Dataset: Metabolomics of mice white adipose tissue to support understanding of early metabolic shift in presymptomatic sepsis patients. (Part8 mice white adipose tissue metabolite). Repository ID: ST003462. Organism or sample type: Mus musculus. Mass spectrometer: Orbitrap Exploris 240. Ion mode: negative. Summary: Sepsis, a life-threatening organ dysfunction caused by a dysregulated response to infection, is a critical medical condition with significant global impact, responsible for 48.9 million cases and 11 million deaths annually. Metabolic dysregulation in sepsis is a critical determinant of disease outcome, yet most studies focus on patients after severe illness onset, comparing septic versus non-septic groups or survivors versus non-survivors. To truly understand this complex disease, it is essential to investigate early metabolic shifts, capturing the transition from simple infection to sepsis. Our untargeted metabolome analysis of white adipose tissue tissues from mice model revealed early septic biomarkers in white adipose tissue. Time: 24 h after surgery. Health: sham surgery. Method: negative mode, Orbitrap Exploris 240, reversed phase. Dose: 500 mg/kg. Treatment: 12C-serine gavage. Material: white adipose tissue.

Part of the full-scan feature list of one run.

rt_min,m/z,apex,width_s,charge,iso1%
7.81,259.919,2.7e4,6,-,-
7.82,530.867,6.0e4,75,-,-
7.82,214.880,3.4e4,11,-,-
7.83,447.980,1.2e5,2,-,-
7.83,598.854,5.2e4,56,-,-
7.83,747.692,5.0e4,41,-,-
7.83,239.060,4.8e4,3,-,-
7.83,184.890,3.4e4,14,-,-
7.83,343.893,3.1e4,42,-,-
7.83,209.919,2.9e4,9,-,-
7.84,102.933,6.9e4,6,-,-
7.84,384.935,5.5e4,79,-,-
7.84,508.874,5.4e4,57,-,-
7.84,672.780,4.0e4,13,-,-
7.84,173.118,3.4e4,3,-,-
7.84,406.862,3.0e4,7,-,-
7.84,481.793,2.7e4,9,-,-
7.85,200.859,5.3e4,7,-,-
7.85,147.947,5.0e4,26,-,-
7.85,158.939,4.2e4,31,-,-
7.85,414.851,3.9e4,25,-,-
7.85,126.905,3.7e4,20,-,-
7.85,269.877,3.6e4,12,-,-
7.85,171.879,3.5e4,22,-,-
7.85,87.925,2.7e4,7,-,-
7.86,133.907,1.3e5,9,-,-
7.86,229.144,1.2e5,3,-,-
7.86,212.911,7.7e4,3,-,-
7.86,315.229,5.7e4,3,-,-
7.86,544.819,4.6e4,27,-,-
7.86,458.862,3.1e4,5,-,-
7.87,624.707,4.7e4,93,-,-
7.87,130.984,3.9e4,6,-,-
7.87,488.779,3.5e4,16,-,-
7.87,121.923,3.3e4,3,-,-
7.87,405.849,2.7e4,5,-,-
7.88,620.764,1.1e5,82,1,24
7.88,219.951,9.1e4,11,-,-
7.88,131.944,3.4e4,38,-,-
7.88,119.033,3.3e4,11,-,-
7.88,305.910,3.2e4,9,-,-
7.88,475.780,3.2e4,7,-,-
7.88,355.849,3.1e4,10,-,-
7.89,542.822,1.0e5,80,-,-
7.89,622.707,6.2e4,50,-,-
7.89,486.786,4.7e4,38,-,-
7.91,190.933,5.2e4,13,-,-
7.91,539.825,3.3e4,57,-,-
7.91,187.873,3.2e4,5,-,-
7.91,557.812,2.8e4,8,-,-
7.92,420.251,1.2e5,3,-,-
7.92,437.241,1.1e5,3,-,-
7.92,601.762,8.2e4,81,-,-
7.92,474.781,5.0e4,72,-,-
7.92,104.929,4.2e4,47,-,-
7.92,186.934,3.7e4,48,-,-
7.92,312.172,3.5e4,16,-,-
7.92,330.899,3.0e4,31,-,-
7.93,443.949,8.2e4,2,-,-
7.93,175.961,4.2e4,14,-,-
7.93,326.188,3.9e4,36,-,-
7.93,790.695,3.0e4,4,-,-
7.93,860.678,2.7e4,20,-,-
7.94,556.817,4.3e4,55,-,-
7.94,519.778,3.5e4,70,-,-
7.95,260.917,4.8e4,22,-,-
7.95,541.824,4.5e4,41,-,-
7.95,489.825,4.3e4,36,-,-
7.95,392.894,4.1e4,20,-,-
7.95,147.939,3.9e4,39,-,-
7.95,602.765,3.6e4,26,-,-
7.95,256.867,3.6e4,7,-,-
7.95,341.179,3.5e4,7,-,-
7.95,507.876,3.3e4,14,-,-
7.95,344.864,3.1e4,37,-,-
7.95,248.922,3.0e4,10,-,-
7.95,240.856,2.9e4,7,-,-
7.96,219.951,7.6e4,5,-,-
7.96,182.902,3.7e4,12,-,-
7.96,324.908,3.5e4,80,-,-
7.96,159.008,3.3e4,9,-,-
7.96,124.891,3.0e4,7,-,-
7.97,418.041,1.0e5,3,-,-
7.97,223.134,9.3e4,3,-,-
7.97,451.076,4.7e4,3,-,-
7.97,236.105,4.3e4,3,-,-
7.97,83.931,4.0e4,9,-,-
7.97,483.792,3.5e4,16,-,-
7.97,403.849,3.3e4,27,-,-
7.98,239.067,1.0e5,3,-,-
7.98,207.968,5.6e4,60,-,-
7.98,362.941,4.7e4,56,-,-
7.98,538.826,4.2e4,33,-,-
7.98,511.819,3.7e4,7,-,-
7.98,302.874,3.4e4,36,-,-
7.98,100.953,3.4e4,61,-,-
7.98,594.838,3.3e4,7,-,-
7.99,348.839,4.3e4,14,-,-
7.99,346.863,4.3e4,11,-,-
7.99,227.901,3.9e4,45,-,-
7.99,216.870,3.4e4,9,-,-
7.99,141.868,3.1e4,11,-,-
8.00,102.934,8.3e4,14,-,-
8.00,435.206,8.1e4,3,-,-
8.00,616.768,4.1e4,12,-,-
8.02,476.831,6.6e4,18,-,-
8.02,412.192,5.0e4,21,-,-
8.02,511.828,4.3e4,20,-,-
8.02,241.914,3.5e4,5,-,-
8.02,126.874,3.3e4,24,-,-
8.02,271.874,3.2e4,7,-,-
8.03,473.996,1.1e5,7,1,26
8.03,396.891,9.6e4,76,-,-
8.03,195.139,8.2e4,3,-,-
8.03,420.138,5.8e4,3,-,-
8.03,610.810,5.5e4,62,-,-
8.03,204.897,3.6e4,18,-,-
8.03,330.827,3.2e4,11,-,-
8.03,355.849,3.1e4,7,-,-
8.03,598.779,2.8e4,5,-,-
8.04,151.884,8.1e4,11,-,-
8.04,216.883,6.4e4,56,-,-
8.04,463.967,4.8e4,5,-,-
8.04,624.755,3.9e4,33,-,-
8.04,437.222,3.4e4,3,-,-
8.04,608.736,3.1e4,7,-,-
8.04,130.984,2.9e4,6,-,-
8.04,179.903,2.7e4,9,-,-
8.05,194.082,8.6e4,3,-,-
8.05,411.881,6.5e4,71,-,-
8.05,214.926,3.7e4,5,-,-
8.05,477.778,3.6e4,18,-,-
8.05,152.978,3.4e4,12,-,-
8.05,174.926,3.4e4,14,-,-
8.05,119.033,3.2e4,7,-,-
8.05,159.887,3.0e4,7,-,-
8.05,158.939,2.9e4,4,-,-
8.05,105.017,2.9e4,8,-,-
8.06,676.797,8.9e4,65,-,-
8.06,538.801,3.2e4,9,-,-
8.06,285.853,3.1e4,5,-,-
8.06,744.784,3.0e4,10,-,-
8.07,266.896,3.4e4,14,-,-
8.07,127.942,3.0e4,11,-,-
8.08,312.851,8.5e4,57,-,-
8.08,194.924,6.9e4,48,-,-
8.08,548.798,6.2e4,30,-,-
8.08,604.792,4.6e4,53,-,-
8.08,426.829,4.3e4,59,-,-
8.08,417.849,3.3e4,26,-,-
8.08,582.881,2.9e4,11,-,-
8.09,233.861,9.7e4,68,-,-
8.09,487.994,5.4e4,3,-,-
8.09,793.691,3.8e4,12,-,-
8.09,314.848,3.5e4,17,-,-
8.09,611.716,3.0e4,6,-,-
8.09,472.812,2.6e4,6,-,-
8.10,601.323,1.1e5,3,-,-
8.10,524.849,1.1e5,64,-,-
8.10,390.872,3.8e4,25,-,-
8.10,690.749,3.7e4,31,-,-
8.10,147.942,3.4e4,24,-,-
8.10,218.952,3.2e4,16,-,-
8.11,362.049,1.1e5,3,-,-
8.11,382.012,1.1e5,3,-,-
8.11,369.986,9.5e4,3,-,-
8.11,470.838,8.0e4,85,-,-
8.11,336.007,6.1e4,3,-,-
8.11,384.874,3.1e4,7,-,-
8.12,346.054,1.3e5,4,-,-
8.12,227.165,1.1e5,3,-,-
8.12,336.026,1.0e5,4,-,-
8.12,394.085,7.7e4,3,-,-
8.12,404.114,5.0e4,3,-,-
8.12,338.022,4.9e4,3,-,-
8.12,756.741,4.2e4,53,-,-
8.12,480.811,4.1e4,60,-,-
8.12,156.895,3.2e4,24,-,-
8.12,102.957,3.2e4,7,-,-
8.13,143.935,1.4e5,73,-,-
8.13,219.951,8.2e4,9,-,-
8.13,204.018,6.1e4,56,-,-
8.13,124.891,2.7e4,9,-,-
8.15,223.901,1.0e5,14,-,-
8.15,226.966,7.8e4,86,-,-
8.15,187.889,3.2e4,27,-,-
8.16,471.838,6.9e4,80,-,-
8.16,766.695,3.5e4,35,-,-
8.16,687.756,3.2e4,5,-,-
8.16,679.705,3.1e4,9,-,-
8.16,173.876,2.9e4,4,-,-
8.17,102.933,7.3e4,4,-,-
8.17,327.831,5.3e4,56,-,-
8.17,778.710,3.3e4,4,-,-
8.17,94.917,3.0e4,8,-,-
8.17,141.868,2.9e4,9,-,-
8.18,160.893,4.5e4,65,-,-
8.18,790.695,3.0e4,11,-,-
8.19,163.847,1.3e5,57,-,-
8.19,420.841,1.2e5,73,-,-
8.19,293.885,1.2e5,43,-,-
8.19,122.894,8.9e4,66,-,-
8.19,328.904,8.4e4,79,-,-
8.19,219.950,7.2e4,7,-,-
8.19,183.856,6.4e4,5,-,-
8.19,439.888,6.1e4,78,-,-
8.19,121.905,5.9e4,20,-,-
8.19,88.933,5.3e4,25,-,-
8.19,342.854,4.7e4,54,-,-
8.19,175.961,4.4e4,14,-,-
8.19,338.874,4.3e4,14,-,-
8.19,203.074,4.2e4,5,-,-
8.19,83.931,4.2e4,25,-,-
8.19,660.824,3.9e4,53,-,-
8.19,158.939,3.8e4,5,-,-
8.19,288.936,3.8e4,16,-,-
8.19,305.870,3.8e4,11,-,-
8.19,171.947,3.7e4,24,-,-
8.19,248.922,3.3e4,7,-,-
8.19,202.929,2.8e4,11,-,-
8.20,303.913,1.4e5,65,-,-
8.20,125.899,7.2e4,63,-,-
8.20,191.932,6.5e4,20,-,-
8.20,517.779,4.9e4,71,-,-
8.20,106.944,4.7e4,51,-,-
8.20,496.790,4.6e4,55,-,-
8.20,617.767,4.5e4,69,-,-
8.20,295.137,3.8e4,9,-,-
8.20,768.692,3.7e4,5,-,-
8.20,407.879,3.6e4,11,-,-
8.20,312.172,3.4e4,14,-,-
8.20,147.935,3.0e4,3,-,-
8.20,594.838,2.9e4,14,-,-
8.20,673.742,2.8e4,18,-,-
8.20,450.842,2.7e4,8,-,-
8.21,482.790,1.3e5,106,-,-
8.21,212.921,5.8e4,48,-,-
8.21,593.796,5.8e4,18,-,-
8.21,511.828,5.6e4,10,-,-
8.21,524.775,5.0e4,42,-,-
8.21,209.919,3.7e4,18,-,-
8.21,538.826,3.4e4,24,-,-
8.21,488.779,3.3e4,10,-,-
8.21,75.009,2.9e4,6,-,-
8.22,754.740,5.7e4,60,-,-
8.22,608.735,4.7e4,5,-,-
8.22,672.780,4.5e4,18,-,-
8.22,117.000,3.1e4,20,-,-
8.23,686.752,9.8e4,85,-,-
8.23,533.774,8.8e4,72,-,-
8.23,589.762,7.0e4,68,-,-
8.23,308.864,5.2e4,38,-,-
8.23,294.869,5.2e4,65,-,-
8.23,458.862,4.7e4,36,-,-
8.23,257.919,4.0e4,59,-,-
8.23,130.984,3.8e4,31,-,-
8.23,372.899,3.4e4,16,-,-
8.23,437.222,3.1e4,5,-,-
8.23,451.808,2.7e4,6,-,-
8.23,192.890,2.7e4,9,-,-
8.24,324.835,6.1e4,37,-,-
8.24,216.870,3.2e4,16,-,-
8.24,507.876,2.9e4,8,-,-
8.24,306.908,2.9e4,19,-,-
8.24,402.852,2.7e4,3,-,-
8.26,340.854,1.1e5,96,-,-
8.26,176.909,9.6e4,57,-,-
8.26,228.908,7.3e4,59,-,-
8.26,222.901,5.3e4,27,-,-
8.26,198.932,4.3e4,71,-,-
8.26,355.849,4.0e4,38,-,-
8.26,392.894,3.3e4,13,-,-
8.26,468.817,3.1e4,5,-,-
8.27,371.901,8.4e4,78,-,-
8.27,353.849,7.7e4,55,-,-
8.27,175.910,5.5e4,51,-,-
8.27,237.873,4.8e4,59,-,-
8.27,276.874,4.5e4,63,-,-
8.27,748.724,4.1e4,26,-,-
8.27,136.984,3.6e4,60,-,-
8.27,860.678,3.6e4,4,-,-
8.27,94.917,2.9e4,8,-,-
8.28,525.988,1.1e5,3,-,-
8.28,488.829,7.9e4,57,-,-
8.28,207.976,7.0e4,58,-,-
8.28,393.894,5.5e4,53,-,-
8.28,526.851,5.3e4,60,-,-
8.28,147.939,3.5e4,7,-,-
8.28,357.922,3.2e4,20,-,-
8.28,320.834,3.0e4,5,-,-
8.28,141.936,2.9e4,4,-,-
8.29,444.022,7.3e4,3,-,-
8.29,348.839,3.8e4,19,-,-
8.29,481.792,3.2e4,13,-,-
8.30,394.817,3.4e4,35,-,-
8.30,240.856,3.3e4,4,-,-
8.30,343.893,3.2e4,36,-,-
8.30,515.823,2.8e4,14,-,-
8.30,152.978,2.7e4,4,-,-
8.31,608.809,1.4e5,86,-,-
8.31,102.934,8.0e4,9,-,-
8.31,292.869,5.9e4,80,-,-
8.31,619.767,5.3e4,75,-,-
8.31,161.894,5.0e4,46,-,-
8.31,257.176,4.5e4,3,-,-
8.31,289.895,4.4e4,66,-,-
8.31,221.842,3.9e4,37,-,-
8.31,488.807,2.9e4,14,-,-
8.32,271.929,7.8e4,88,-,-
8.32,446.161,4.4e4,69,-,-
8.32,398.887,3.7e4,64,-,-
8.32,483.791,3.1e4,23,-,-
8.32,89.005,2.8e4,5,-,-
8.33,219.951,8.8e4,11,-,-
8.33,205.014,7.3e4,56,-,-
8.33,302.912,5.5e4,37,-,-
8.33,464.803,5.3e4,87,-,-
8.33,147.942,3.9e4,23,-,-
8.33,187.873,3.6e4,22,-,-
8.33,102.957,3.4e4,24,-,-
8.33,251.938,3.3e4,10,-,-
8.33,223.951,2.9e4,30,-,-
8.34,214.867,1.3e5,39,-,-
8.34,99.926,1.0e5,7,-,-
8.34,534.781,5.8e4,70,-,-
8.34,241.914,5.4e4,18,-,-
8.34,147.947,4.5e4,31,-,-
8.34,174.926,4.3e4,19,-,-
8.34,127.942,3.7e4,24,-,-
8.34,305.870,3.6e4,25,-,-
8.34,406.862,3.5e4,7,-,-
8.34,114.949,2.9e4,5,-,-
8.34,480.774,2.7e4,5,-,-
8.35,473.836,9.2e4,89,-,-
8.35,209.834,9.1e4,59,-,-
8.35,180.906,8.9e4,51,-,-
8.35,270.971,4.3e4,45,-,-
8.35,333.864,3.5e4,12,-,-
8.35,417.850,3.3e4,13,-,-
8.37,220.896,1.0e5,36,-,-
8.37,275.906,7.8e4,71,-,-
8.37,384.861,7.4e4,118,-,-
8.37,172.893,5.7e4,16,-,-
8.37,616.768,4.1e4,36,-,-
8.37,544.818,3.9e4,25,-,-
8.37,602.765,3.7e4,17,-,-
8.37,117.000,3.4e4,16,-,-
8.37,174.865,3.3e4,20,-,-
8.37,299.825,3.0e4,9,-,-
8.37,145.925,2.7e4,10,-,-
8.38,256.868,3.7e4,43,-,-
8.38,188.888,3.5e4,19,-,-
8.38,576.861,3.3e4,9,-,-
8.39,209.923,6.9e4,20,-,-
8.39,175.962,4.6e4,9,-,-
8.39,407.879,3.5e4,9,-,-
8.39,518.832,3.3e4,8,-,-
8.39,186.853,3.1e4,11,-,-
8.39,822.728,3.1e4,14,-,-
8.39,124.891,3.1e4,5,-,-
8.40,310.857,6.5e4,58,-,-
8.40,256.921,3.7e4,11,-,-
8.40,157.863,3.4e4,13,-,-
8.41,378.918,9.8e4,64,-,-
8.41,219.950,7.7e4,6,-,-
8.41,102.933,7.3e4,10,-,-
8.41,162.893,6.7e4,59,-,-
8.41,573.788,3.8e4,27,-,-
8.41,126.874,3.7e4,28,-,-
8.41,187.098,3.5e4,10,-,-
8.41,185.875,3.1e4,18,-,-
8.41,450.841,3.1e4,7,-,-
8.42,452.923,4.8e4,24,-,-
8.42,481.792,3.0e4,6,-,-
8.43,286.051,6.2e4,3,-,-
8.43,474.193,3.6e4,9,-,-
8.43,147.939,3.3e4,22,-,-
8.43,330.899,3.2e4,7,-,-
8.43,552.776,3.2e4,6,-,-
8.44,170.910,6.6e4,62,-,-
8.44,657.749,4.3e4,75,-,-
8.44,121.923,3.8e4,8,-,-
8.44,468.817,3.1e4,6,-,-
8.44,750.722,2.9e4,7,-,-
8.44,608.735,2.8e4,26,-,-
8.45,129.976,1.1e5,125,-,-
8.45,214.926,4.1e4,25,-,-
8.45,621.766,3.6e4,14,-,-
8.46,310.931,9.3e4,59,-,-
8.46,171.886,4.6e4,58,-,-
8.46,288.936,4.2e4,16,-,-
8.46,182.902,3.9e4,15,-,-
8.46,464.880,2.9e4,7,-,-
8.47,792.690,1.1e5,71,-,-
8.47,299.234,8.5e4,3,-,-
8.47,309.857,4.3e4,35,-,-
8.47,498.785,3.7e4,55,-,-
8.47,159.887,2.8e4,5,-,-
8.47,189.889,2.8e4,7,-,-
8.49,318.872,4.0e4,24,-,-
